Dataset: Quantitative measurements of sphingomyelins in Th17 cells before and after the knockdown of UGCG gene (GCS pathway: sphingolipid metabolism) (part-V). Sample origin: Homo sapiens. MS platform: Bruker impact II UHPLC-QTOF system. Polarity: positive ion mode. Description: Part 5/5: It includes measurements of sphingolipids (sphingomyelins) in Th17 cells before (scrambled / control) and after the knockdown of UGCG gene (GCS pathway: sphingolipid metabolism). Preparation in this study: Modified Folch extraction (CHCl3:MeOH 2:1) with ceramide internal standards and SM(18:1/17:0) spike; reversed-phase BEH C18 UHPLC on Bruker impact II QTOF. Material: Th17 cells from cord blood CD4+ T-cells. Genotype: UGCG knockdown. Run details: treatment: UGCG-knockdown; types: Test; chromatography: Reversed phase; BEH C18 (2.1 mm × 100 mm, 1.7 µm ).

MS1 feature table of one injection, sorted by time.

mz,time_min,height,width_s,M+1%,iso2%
756.630,6.88,1.6e3,5,57,-
519.292,6.88,1.6e3,4,-,-
517.292,6.88,1.4e3,4,-,-
585.242,6.88,1.3e3,4,-,-
569.361,6.88,8.2e2,9,-,-
596.219,6.88,8.0e2,19,-,-
577.209,6.88,7.4e2,3,-,-
562.249,6.89,2.0e3,4,49,98
636.636,6.90,1.6e3,5,-,-
721.586,6.91,8.6e2,21,-,-
798.596,6.92,4.0e3,5,52,18
742.615,6.92,1.2e3,5,-,-
1040.325,6.92,1.5e3,4,100,104
530.168,6.92,9.5e2,8,-,-
826.664,6.92,8.7e2,5,-,-
799.664,6.93,5.0e3,5,55,23
643.523,6.93,4.9e3,6,41,-
646.594,6.93,2.1e3,4,-,-
698.588,6.93,1.3e3,6,52,-
623.617,6.93,7.8e2,4,-,-
528.170,6.93,7.7e2,7,-,-
603.521,6.94,5.7e3,4,41,14
675.492,6.94,4.9e3,9,48,21
719.521,6.94,2.9e3,13,58,-
565.455,6.94,1.7e3,4,44,-
683.463,6.94,1.5e3,5,42,-
708.510,6.94,9.1e2,5,-,-
638.650,6.94,8.1e2,3,-,-
308.049,6.94,7.9e2,3,-,-
627.485,6.94,7.9e2,3,-,-
638.567,6.95,5.7e3,7,49,16
577.515,6.95,5.0e3,5,41,-
339.286,6.95,3.0e3,6,28,-
657.447,6.95,2.8e3,5,50,55
690.599,6.95,1.1e3,15,-,-
745.537,6.95,9.8e2,14,-,-
239.887,6.95,9.3e2,16,-,-
832.692,6.95,8.2e2,7,-,-
595.525,6.96,2.1e3,5,41,-
549.482,6.96,1.7e3,4,41,-
509.489,6.96,1.7e3,4,-,-
770.598,6.96,1.2e3,4,-,-
399.323,6.97,2.9e3,4,31,-
654.563,6.97,2.6e3,8,-,-
655.564,6.97,1.8e3,9,43,-
680.578,6.97,1.5e3,11,53,-
695.553,6.97,1.3e3,8,48,-
589.552,6.97,9.2e2,8,-,-
667.503,6.97,2.1e3,6,50,-
831.689,6.97,1.4e3,9,-,-
341.303,6.97,1.0e3,7,-,-
786.571,6.97,9.6e2,6,-,-
757.631,6.97,8.1e2,4,-,-
651.529,6.97,7.8e2,8,-,-
311.254,6.97,7.6e2,3,-,-
756.585,6.98,5.6e3,6,51,18
860.320,6.98,3.3e3,4,66,53
790.555,6.98,2.6e3,38,-,-
569.507,6.98,1.5e3,3,-,-
619.444,6.98,1.2e3,5,-,-
867.324,6.98,1.0e3,4,-,-
408.365,6.98,9.6e2,37,-,-
839.335,6.98,8.5e2,3,-,-
778.568,6.98,8.3e2,6,-,-
774.534,6.98,7.4e2,3,-,-
832.407,6.99,4.1e3,4,55,57
752.551,6.99,2.9e3,5,57,-
868.673,6.99,2.6e3,6,60,-
951.477,6.99,2.5e3,5,62,103
866.521,6.99,2.4e3,4,44,61
829.350,6.99,1.9e3,5,-,-
829.444,6.99,1.8e3,4,73,98
833.318,6.99,1.5e3,3,-,-
777.363,6.99,1.5e3,4,-,-
575.497,6.99,1.3e3,8,-,-
841.333,6.99,1.2e3,3,-,-
937.465,6.99,1.2e3,5,59,-
936.758,6.99,1.0e3,2,-,-
865.324,6.99,9.0e2,4,-,-
535.505,6.99,8.8e2,6,-,-
894.330,6.99,8.3e2,2,-,-
795.336,6.99,8.2e2,2,-,-
543.337,6.99,8.1e2,13,-,-
1116.560,6.99,7.7e2,2,-,-
1054.638,7.00,3.1e3,5,80,81
831.349,7.00,2.4e3,5,57,50
777.413,7.00,2.0e3,5,58,72
782.464,7.00,2.0e3,4,56,54
933.468,7.00,1.6e3,4,72,76
793.336,7.00,1.2e3,4,-,-
805.443,7.00,1.2e3,4,-,-
833.469,7.00,1.2e3,3,-,-
703.508,7.00,1.0e3,23,-,-
1118.558,7.00,1.0e3,3,-,-
894.688,7.00,9.7e2,7,-,-
712.602,7.00,8.8e2,25,-,-
791.560,7.01,1.6e3,46,-,-
782.601,7.01,1.6e3,11,71,-
797.441,7.01,1.1e3,4,-,-
893.478,7.01,9.8e2,4,66,-
